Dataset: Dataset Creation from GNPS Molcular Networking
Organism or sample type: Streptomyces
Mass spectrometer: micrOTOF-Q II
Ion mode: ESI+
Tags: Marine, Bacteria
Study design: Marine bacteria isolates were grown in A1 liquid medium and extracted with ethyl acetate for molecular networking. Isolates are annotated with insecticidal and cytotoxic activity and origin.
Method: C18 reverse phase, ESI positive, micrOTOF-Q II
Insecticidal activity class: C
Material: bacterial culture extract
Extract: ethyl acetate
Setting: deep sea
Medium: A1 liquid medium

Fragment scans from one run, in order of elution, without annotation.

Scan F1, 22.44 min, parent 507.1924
490.1815;100
505.3539;98
107.0857;51
463.1798;41
428.1072;34
308.1884;30
330.0293;30
370.1286;30
322.3578;29
365.0181;28
375.2000;27
459.2826;27
105.0685;26
425.3272;26
491.1542;26
434.1465;25
345.2106;25
362.2199;25
394.1434;25
312.2518;25
350.1617;25
348.1578;24

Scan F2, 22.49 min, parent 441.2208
381.1985;100
441.2206;99
382.1987;14
364.1795;12
423.1992;12
425.2762;11
363.1859;11
107.0799;9
421.2711;8
399.2013;8
383.2063;7
353.1845;6
381.3232;5
91.0514;5
400.2052;4
294.1373;4
105.0724;4
439.3033;4
106.0664;4
299.1600;4
287.1972;4
424.2469;4

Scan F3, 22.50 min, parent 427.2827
311.2953;100
427.2778;70
322.3138;17
409.2726;14
373.2886;7
105.0670;6
410.2666;5
282.2365;5
385.2635;4
323.3155;3
279.0873;3
386.3066;3
425.3414;3
355.2910;3
107.0508;2
324.2968;2
392.2366;2
411.2805;2
311.6847;2
133.0883;2

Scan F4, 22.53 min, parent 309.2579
309.2566;100
105.0674;26
107.0836;10
117.0670;10
254.2039;9
253.1935;9
119.0830;9
131.0827;6
106.0713;6
95.0822;6
129.0671;5
109.0994;5
91.0434;5
133.1035;5
93.0669;4
151.0956;3
145.1036;3
143.0841;2
115.0599;2
103.0574;2
120.0840;2
146.1063;2

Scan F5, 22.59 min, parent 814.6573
452.3723;100
381.3144;84
453.3734;76
382.3185;58
399.3252;40
400.3274;25
454.3791;18
454.2507;16
798.6259;12
309.2511;9
416.2570;7
417.3332;7
401.3352;6
363.2967;6
797.6339;5
310.2635;5
799.6429;5
383.3159;5
418.3421;4
780.6193;4
364.3027;4
457.3272;4

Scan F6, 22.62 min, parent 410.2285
410.2319;100
394.2801;10
91.0537;4
392.2284;4
105.0722;4
109.1077;3
121.0932;3
119.0841;3
393.2707;3
391.3209;2
172.0338;2
99.0930;2
116.0523;2
299.1814;2
257.2607;2
270.1782;2
112.0470;2
334.1312;2
113.0630;2
272.2410;2
313.2874;2
373.2559;2

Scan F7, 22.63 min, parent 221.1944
105.0678;100
107.0841;40
95.0799;33
97.0988;18
106.0923;18
93.0646;18
124.1276;17
109.1035;17
117.0552;17
215.8917;17
143.0658;16
151.1097;16
108.0886;15
119.0863;15
91.0477;15
98.1028;14
104.0558;13
120.0807;12
111.0415;10
106.0424;8
104.9489;6

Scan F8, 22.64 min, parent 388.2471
132.0435;100
150.0543;25
104.0484;12
133.0516;5
105.0421;5
107.0940;2
370.2444;2
333.2832;2
151.0582;2

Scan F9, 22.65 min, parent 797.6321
410.2286;100
411.2339;56
412.2235;11
413.2391;7
403.2739;6
261.1821;3
385.2658;3
432.2014;3
382.3361;2
565.0392;2
474.0599;2
524.4178;2
399.2981;2
411.3821;2

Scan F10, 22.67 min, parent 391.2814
391.2802;100
132.0489;43
133.0461;18
121.0700;15
119.0888;13
105.0464;13
104.0451;11
389.2387;11
150.0566;10
95.0789;9
103.0568;8
127.1101;8
107.0829;7
372.2556;7
134.0459;7
91.0541;6
266.1301;6
137.0370;5
353.2339;5
304.1992;5
373.1806;4
135.1217;4

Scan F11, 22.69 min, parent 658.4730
101.0583;100
410.2325;52
641.4313;34
391.2582;14
275.1826;13
401.2376;12
656.1894;11
341.2182;9
413.2578;9
547.2316;9
340.2045;8
327.1996;8
523.3000;8
640.2030;8
365.2090;8
437.2148;8
655.4933;8
656.3853;8
404.3022;8
435.1639;7
524.2380;7
655.4116;7

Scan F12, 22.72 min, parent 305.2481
95.0456;100
288.2150;24
275.0722;23
305.2452;23
91.0492;20
117.0984;19
110.0569;18
111.0417;17
118.0879;16
99.0483;15
103.0552;15
289.1510;15
303.2410;14
107.0468;12
129.0693;12
96.0465;11
263.2315;10
122.8887;8
259.2230;8
124.0758;6
269.1898;6
254.1609;5

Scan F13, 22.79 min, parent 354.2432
354.2417;100
321.2361;62
318.1961;45
352.2068;43
338.2203;42
303.2269;42
121.0984;39
324.3285;36
95.0270;33
337.0792;33
292.1955;31
276.1437;30
319.3232;27
319.1853;27
139.1041;25
300.2000;25
141.1178;24
275.1718;24
96.0368;23
132.0396;23
91.0463;22
92.0453;21

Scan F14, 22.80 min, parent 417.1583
417.1583;100
363.2852;39
415.2699;34
105.0652;32
281.2466;28
95.0778;22
398.2454;19
109.0968;19
399.2556;19
120.0424;18
302.0968;17
107.0949;12
327.2426;12
111.1188;11
381.3117;11
106.0679;10
402.2593;10
303.2616;9
397.2215;9
119.0851;8
264.2535;8
336.2470;8

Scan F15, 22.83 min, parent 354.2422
104.0441;100
105.0629;97
103.0564;96
335.2672;91
95.0780;68
338.2147;62
106.0732;60
321.2494;58
161.1733;39
163.1079;38
290.1398;38
314.1510;38
317.1849;38
343.0521;38
107.0777;37
124.0540;35
126.0960;35
337.2375;35
133.0781;34
267.1799;34
312.2033;32
336.2670;32

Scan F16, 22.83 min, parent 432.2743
356.2219;100
146.0622;69
311.2894;54
430.3838;42
107.0843;36
338.2129;26
357.2287;22
132.0727;17
118.0597;17
414.2432;16
339.1476;15
374.2094;15
297.3066;14
141.0874;13
334.1989;10
392.2223;10
279.2485;9
289.2118;9
277.2143;9
148.0303;9
371.2884;9
415.1619;9

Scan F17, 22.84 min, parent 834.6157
404.2844;100
372.2528;47
834.6067;40
373.2560;38
473.3275;35
405.2775;33
354.2460;24
385.2790;22
386.2756;21
403.2944;18
819.5261;16
466.1448;15
431.2022;14
117.0909;14
818.5952;14
355.2451;13
454.2498;13
467.1758;13
820.6418;12
466.2801;12
350.1055;10
384.1923;10

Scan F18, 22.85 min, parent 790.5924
790.5822;100
404.2785;40
385.2700;37
386.2687;22
774.5532;19
430.2870;17
776.5428;16
429.2859;15
605.5408;14
773.5458;14
372.2503;13
373.2560;11
117.0904;9
428.2940;9
427.2682;8
775.5339;8
403.2775;7
395.1895;7
466.3341;6
372.3673;6
291.2012;6
405.2884;6

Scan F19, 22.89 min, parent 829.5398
426.2582;100
427.2597;77
372.2573;31
385.2656;27
428.2677;23
468.2878;22
404.2778;17
373.2660;16
467.2845;16
470.2729;11
354.2584;11
471.2922;10
395.2534;6
461.3406;6
454.2494;6
471.1890;6
374.2674;6
328.2842;5
429.2130;5
355.2403;4
392.1195;4
406.2857;4

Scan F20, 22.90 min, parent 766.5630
404.2790;100
403.2798;50
405.2811;30
394.2316;6
372.2519;5
406.2892;5
279.1910;4
385.2688;4
354.2375;4
95.0824;3
386.2694;3
121.1001;3
401.2470;2

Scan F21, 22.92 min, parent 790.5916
790.5919;100
428.2824;37
427.2806;35
385.2672;31
773.5644;29
774.5664;21
605.5302;20
404.2837;18
429.2930;16
349.2533;15
775.5494;14
386.2722;13
291.2215;11
523.3856;11
431.2787;8
372.2556;8
407.3009;8
405.2802;6
430.3001;6
432.2804;5
389.2763;5
559.3364;5

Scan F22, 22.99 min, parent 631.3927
105.0694;100
385.2611;16
629.3252;11
373.2142;11
106.0759;9
129.0674;8
339.1486;7
103.0464;7
311.1729;6
375.2314;6
612.3345;5
383.2625;5
131.0823;5
279.1712;5
361.2362;5
270.0305;5
109.1006;5
147.0753;5
386.2624;5
273.1056;5
346.2888;4
133.0768;4

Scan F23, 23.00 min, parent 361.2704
107.0864;100
105.0696;92
109.0955;57
91.0488;57
95.0771;57
93.0658;46
135.1185;39
111.1075;38
327.1172;35
119.0914;29
267.2053;26
121.0956;23
290.1125;23
345.2874;23
133.1028;23
344.2028;20
309.2418;20
299.1154;18
301.0922;18
359.2028;18
151.0785;17
320.1595;17

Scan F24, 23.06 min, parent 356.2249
126.0351;100
338.2144;98
99.0223;41
339.2205;26
356.2258;24
98.0028;19
127.0406;9
97.0055;5
340.2100;4
105.0676;4
128.0325;4
100.0296;3
119.0844;3
326.1339;2
144.0518;2

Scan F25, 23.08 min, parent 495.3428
109.1069;100
105.0769;89
372.2500;58
480.3075;52
288.1413;50
134.0663;46
107.0910;44
284.1010;42
95.0838;42
119.0798;41
323.1618;39
130.0511;38
477.2754;38
410.1628;35
493.2881;35
361.2299;34
370.2088;32
416.1825;31
273.1067;30
365.3152;30
108.1064;29
277.2349;29

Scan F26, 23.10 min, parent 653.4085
105.0691;100
372.2577;19
373.2266;11
278.1008;9
106.0697;7
121.0662;6
309.1962;6
133.0843;5
374.2143;5
313.1850;5
650.3699;5
417.2613;5
329.1902;4
634.4301;4
577.3343;4
651.3978;4
314.1691;4
397.2451;4
395.3199;3
538.4767;3
637.3865;3
426.0923;3

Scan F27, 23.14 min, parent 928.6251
372.2500;100
373.2520;47
401.2992;21
668.7197;21
839.1151;21
416.1572;20
447.1702;20
604.3517;20
357.2112;19
445.2764;19
530.3403;19
570.1391;19
818.4205;18
276.1422;18
776.4815;18
277.2163;17
492.2747;17
391.3329;17
392.2770;17
572.4697;17
722.4131;17
463.1307;16

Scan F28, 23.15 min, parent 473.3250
334.1798;100
107.0814;55
91.0507;51
277.2222;49
471.3374;46
133.0798;44
105.0627;35
291.2499;31
298.2608;29
453.1673;28
363.1606;27
400.3224;27
439.2969;26
418.1636;25
295.1301;24
360.6757;24
265.1565;23
337.1479;23
439.1632;23
301.1724;22
307.1519;22
310.1422;21

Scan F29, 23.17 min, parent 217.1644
105.0682;100
91.0492;65
103.0478;39
107.0844;34
109.0894;29
116.0636;28
171.1130;19
119.0859;19
94.0734;17
110.0739;16
104.0608;14
135.1191;11
131.0813;10
106.0579;9
93.0625;7
104.9313;7
131.0161;5
90.8855;4

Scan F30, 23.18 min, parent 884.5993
277.2016;100
515.2053;96
485.2318;79
372.2762;74
418.1486;71
253.0724;69
493.1813;65
373.0633;64
501.3638;62
628.2623;62
91.0490;61
505.2181;61
431.1976;59
736.2956;58
345.2375;55
304.1263;54
496.4006;54
749.4913;54
450.2450;52
519.0633;52
305.2648;51
500.2557;51

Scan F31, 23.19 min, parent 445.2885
445.2946;100
443.2342;3
326.3137;2
105.0807;2
384.2140;2
401.2924;2
120.0488;2
428.3133;1
428.1696;1
333.0645;1
397.2505;1
411.2725;1
109.0976;1
130.1563;1
285.1219;1
370.3456;1
397.3379;1
360.0714;1
385.2615;1
401.7911;1
411.4569;1
129.0943;1

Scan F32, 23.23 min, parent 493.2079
493.2125;100
334.1793;35
335.1850;9
441.3540;7
491.3609;5
146.1117;4
119.0786;4
105.0716;4
448.2354;4
131.0791;3
110.1047;3
283.1783;3
303.1627;3
281.1989;3
473.2101;3
491.1860;3
360.0453;3
420.3277;2
477.2414;2
268.1655;2
382.2243;2
449.2909;2

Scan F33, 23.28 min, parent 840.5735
840.5618;100
385.2701;35
386.2699;26
824.5435;25
334.1736;23
277.2313;14
493.2132;13
335.1762;12
823.5546;9
825.5582;9
479.3018;7
133.0824;7
471.2128;7
119.0772;7
545.3125;5
492.1718;5
372.4149;5
468.4275;5
240.0206;5
445.1095;5
150.0451;5
343.2001;5

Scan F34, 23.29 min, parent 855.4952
493.2093;100
494.2171;97
385.2712;47
386.2779;45
334.1840;41
495.2677;27
335.1769;23
496.2695;17
477.2898;7
550.3157;7
254.1737;7
449.0887;6
534.2208;6
839.3215;6
424.3193;6
411.3695;6
562.9548;6
527.2546;5
397.1989;5
415.2857;5
270.0780;5
418.2293;5

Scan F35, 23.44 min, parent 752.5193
752.5161;100
735.4882;17
736.4966;8
372.2515;4
277.2154;3
121.0619;3
133.0853;2
321.2422;2
623.3702;2
363.2843;2
737.4946;2
354.2449;1
343.2219;1
750.4854;1
397.2405;1
394.2440;1
735.7241;1
692.4380;1
119.0546;1
373.2537;1
395.2367;1
691.4626;1

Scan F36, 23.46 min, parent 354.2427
132.0406;100
354.2467;65
119.0847;37
105.0576;37
95.0802;28
336.2061;22
91.0532;19
134.0632;17
151.0558;15
150.0567;14
107.0799;14
131.0793;14
337.1195;10
339.3113;10
309.1604;10
126.0359;9
263.1972;9
133.0708;9
324.2425;9
266.1940;9
337.2260;9
108.0941;9

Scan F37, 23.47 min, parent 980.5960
980.6012;100
105.0656;69
447.3055;27
603.3144;23
964.5521;16
963.5496;16
106.0683;15
523.3586;10
619.2789;9
354.2411;8
147.0995;7
604.3088;7
309.1772;7
607.3885;7
610.8699;7
522.8949;6
595.2227;6
682.3148;6
343.2106;6
600.0909;6
737.6111;6
373.2256;6

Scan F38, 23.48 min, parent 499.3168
105.0672;100
123.1162;17
482.3223;13
103.0455;7
109.0977;7
107.0835;6
464.3047;6
497.3078;6
309.2500;5
483.3569;5
149.0913;5
119.0819;5
106.0735;5
117.0722;5
269.1509;4
373.2139;4
465.3472;4
273.1416;4
333.1972;4
309.3807;3
137.9796;3
275.0879;3

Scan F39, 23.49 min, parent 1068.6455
1068.6486;100
105.0673;43
373.2166;7
133.0891;7
106.0744;6
269.1503;4
1051.6227;3
374.2189;2
1052.6298;2
103.0558;2
117.0881;1
313.1730;1
115.0695;1
131.0723;1
329.1888;1
89.0614;1
134.0849;1
603.3157;1
396.2299;1
121.0648;1
295.1655;1
327.1658;1

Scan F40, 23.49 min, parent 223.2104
123.1120;100
109.1000;62
95.0782;41
91.0508;40
117.0830;28
134.1078;26
136.1170;26
161.1371;25
93.0820;23
94.0739;22
115.0581;18
179.0951;16
105.0706;16
89.0505;15
117.0091;15
140.0056;13
106.0632;13
137.1390;13
132.0524;12
133.0974;12
96.0832;11
49.9723;10

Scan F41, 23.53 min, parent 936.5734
105.0684;100
921.5530;39
920.5479;25
595.2964;12
370.1237;11
133.0788;10
429.2903;10
390.1414;9
403.2260;9
375.2238;8
287.1374;8
803.6830;8
147.0721;8
610.2935;8
569.3006;7
599.3238;7
472.2454;7
588.3349;7
103.0521;7
107.0791;7
304.1431;7
365.2259;7

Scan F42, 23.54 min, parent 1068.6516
1068.6444;100
105.0685;43
373.2176;6
1051.6071;3
133.0859;3
603.3241;3
131.0772;3
374.2183;3
103.0517;2
329.1835;2
106.0673;2
269.1512;2
121.0648;2
117.0873;2
297.1465;2
604.3149;1
573.1830;1
520.2520;1
1053.6295;1
491.3776;1
389.2967;1
699.3654;1

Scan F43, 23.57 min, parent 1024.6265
1024.6191;100
105.0690;37
133.0858;6
106.0709;5
373.2170;4
1007.5964;3
1008.5879;3
121.0622;2
374.2104;2
131.0851;2
103.0522;2
269.1528;1
1009.6025;1
417.2405;1

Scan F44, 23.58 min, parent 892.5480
105.0700;100
876.5391;51
389.2987;50
877.5347;48
106.0728;41
524.3784;32
274.0744;27
456.2785;24
878.5473;22
92.0503;20
523.2950;20
288.0824;19
125.0644;19
577.2819;18
517.2061;18
407.3144;17
372.2443;17
514.3164;17
107.9765;16
209.0945;16
756.2932;16
481.0356;15

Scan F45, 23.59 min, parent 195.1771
107.0805;100
98.0612;93
91.0469;71
105.0641;70
123.0942;65
125.0595;58
121.0825;54
147.1133;48
127.0983;43
97.0237;33
99.0421;31
124.8411;31
141.0566;26
95.0571;24
131.0708;21
106.9311;12

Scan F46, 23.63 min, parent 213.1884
109.0999;100
123.1171;45
121.1141;37
126.0960;34
105.0768;31
129.0388;27
95.0894;27
155.8767;27
108.0841;26
120.0549;26
99.0772;25
135.1120;23
107.0908;22
93.0613;16
111.0013;16
141.0640;16
97.0755;15
95.0371;9
155.9539;9
108.8425;7

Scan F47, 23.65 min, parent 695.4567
695.4550;100
381.1788;10
619.3965;5
439.2146;3
382.1812;3
620.4077;2
295.1313;2
305.1189;1
299.2582;1
678.2987;1
421.2244;1
383.2141;1
107.0896;1
440.2148;1
316.1796;1
552.3679;1
325.2721;1
372.2599;1
677.4582;1
298.1691;1
306.1096;1
582.1478;1

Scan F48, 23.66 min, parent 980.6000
105.0691;100
980.5922;88
106.0752;20
133.0853;16
964.5642;10
965.5823;8
374.2151;7
373.2137;7
121.0618;7
103.0523;6
963.5708;5
269.1534;4
131.0726;3
122.0662;2

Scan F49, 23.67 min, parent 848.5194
105.0683;100
832.4939;69
848.5069;59
106.0687;16
121.0603;15
833.4815;14
831.4889;11
374.2184;9
405.2785;7
441.2630;7
299.2542;6
353.2066;6
729.4443;5
103.0510;5
506.3235;5
594.3654;5
91.0521;5
119.0865;5
398.2358;5
550.3181;5
133.0831;5
603.3232;4

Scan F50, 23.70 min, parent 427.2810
427.2817;100
425.2526;5
105.0677;3
107.0836;3
367.1905;2
411.3104;2
309.1158;2
91.0520;2
383.2840;2
380.2579;2
292.0579;2
233.0622;2
135.0833;1
374.2707;1
417.2023;1
289.0782;1
341.3271;1
370.2558;1
123.1138;1
321.2161;1
269.2177;1
277.1545;1

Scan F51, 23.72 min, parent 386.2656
386.2642;100
384.4138;51
354.2397;44
368.2402;40
91.0500;20
132.0399;18
351.2355;18
105.0712;18
107.0822;17
384.2152;16
350.2123;14
149.0371;13
264.1943;13
359.3015;12
367.1859;12
123.1205;11
153.1319;11
326.1765;10
349.2847;10
129.0812;10
370.2673;10
121.0999;10

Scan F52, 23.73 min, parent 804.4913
804.4855;100
105.0684;54
788.4678;39
787.4611;26
789.4653;8
147.0811;8
403.2844;8
373.2196;8
106.0705;6
404.2708;6
683.3982;5
121.0688;4
417.2438;4
313.1836;4
374.2242;3
133.0819;3
558.3405;3
107.0509;3
790.4622;3
401.1523;3
103.0489;3
119.0799;2

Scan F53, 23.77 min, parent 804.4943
804.4855;100
105.0674;66
788.4661;38
787.4606;30
558.3464;9
106.0693;9
789.4600;8
103.0553;6
121.0657;6
373.2269;6
683.4153;6
372.2552;5
147.0798;5
684.3929;4
559.3543;4
131.0803;3
133.0896;3
353.2223;3
412.2274;2
790.4711;2
374.2198;2
442.2689;2

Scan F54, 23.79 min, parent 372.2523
372.2524;100
354.2411;13
105.0679;11
119.0837;9
95.0826;5
109.0999;4
107.0848;4
132.0452;4
355.2401;3
121.0995;3
133.1003;3
150.0563;2
131.0829;2
106.0695;2
91.0499;2
117.0653;2
123.1139;2
93.0660;1
147.1144;1
120.0649;1
336.2329;1
134.0567;1

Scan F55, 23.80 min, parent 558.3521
558.3480;100
461.3115;3
556.2965;2
105.0663;2
499.3510;2
542.2994;2
277.2104;1
424.1895;1
123.1166;1
355.2492;1
384.2417;1
556.6562;1
364.1887;1
443.0792;1
425.2707;1
271.2141;1
330.1787;1
421.1122;1
526.9460;1
309.0565;1
462.2986;1
397.1159;1

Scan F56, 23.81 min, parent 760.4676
760.4662;100
743.4333;51
105.0688;44
412.2452;25
744.4359;25
372.2548;20
371.2487;10
639.3793;9
373.2346;8
745.4496;6
413.2571;6
106.0682;6
147.0838;4
374.2225;4
758.4565;4
757.4792;4
655.3924;4
121.0650;4
101.0559;3
103.0522;3
390.2714;3
353.2216;3

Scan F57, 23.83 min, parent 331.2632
331.2584;100
105.0667;35
107.0845;24
275.2016;12
121.1061;11
93.0643;10
91.0474;8
131.0914;7
106.0736;7
314.2033;6
143.0812;5
123.1144;5
95.0782;5
119.0760;5
313.2650;5
298.1939;5
133.0904;5
312.1612;4
329.2544;4
109.0892;4
177.1624;4
311.2254;4

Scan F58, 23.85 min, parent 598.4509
596.3882;100
581.4268;37
582.4329;30
343.2041;17
130.0380;15
105.0614;13
375.2277;13
317.1175;12
595.4167;12
331.2428;11
357.1675;11
318.2037;11
367.2708;10
372.2599;10
500.3120;10
96.0416;10
308.1042;10
109.0943;9
461.2450;9
544.3163;9
549.2655;9
555.2709;9

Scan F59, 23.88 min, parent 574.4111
559.3815;100
542.3877;46
447.2603;44
524.3724;40
402.2587;32
560.3849;27
277.2213;25
556.3929;17
525.3796;17
321.2383;16
543.3889;15
303.1886;14
448.2545;12
403.2674;12
302.1750;12
121.0662;9
572.3396;9
496.4164;7
384.2495;7
538.3983;7
471.3317;6
497.4151;6

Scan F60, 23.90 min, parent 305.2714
110.0513;100
129.0554;54
303.1823;47
273.1655;45
109.0921;43
105.0651;42
254.1641;42
120.0385;37
270.1898;37
274.0935;37
103.0501;36
132.0410;36
262.0753;36
92.0537;35
279.0793;31
113.0655;28
288.2377;28
134.1033;25
124.9137;16
295.2375;16
286.9574;15
108.0904;11

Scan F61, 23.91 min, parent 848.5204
105.0694;100
832.4913;54
833.4946;18
106.0719;18
133.0841;11
831.4893;10
728.4206;10
103.0508;8
727.4241;6
374.2116;6
121.0637;5
131.0764;5
373.2169;5
834.4754;4
729.4379;4
353.2108;3
107.0836;3
119.0490;2
299.2489;2

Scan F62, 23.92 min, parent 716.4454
716.4405;100
699.4123;67
105.0680;51
700.4142;33
595.3494;18
373.2131;13
101.0572;7
701.4135;6
596.3516;6
106.0746;5
374.2155;5
121.0646;5
313.1797;3
417.2441;3
147.0804;3
133.0874;3
353.2162;3
309.1871;2
491.2791;2
103.0560;2
655.3781;2
714.4529;2

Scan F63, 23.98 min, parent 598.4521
598.4446;100
581.4261;51
582.4221;19
596.3984;16
157.1198;16
117.0951;15
273.2006;13
383.1823;11
291.2062;11
331.2419;10
343.2050;9
512.3765;9
115.0718;9
361.2079;8
362.2096;8
564.3252;8
581.1762;8
301.0736;8
409.3092;7
346.1169;7
425.3064;7
107.0602;7
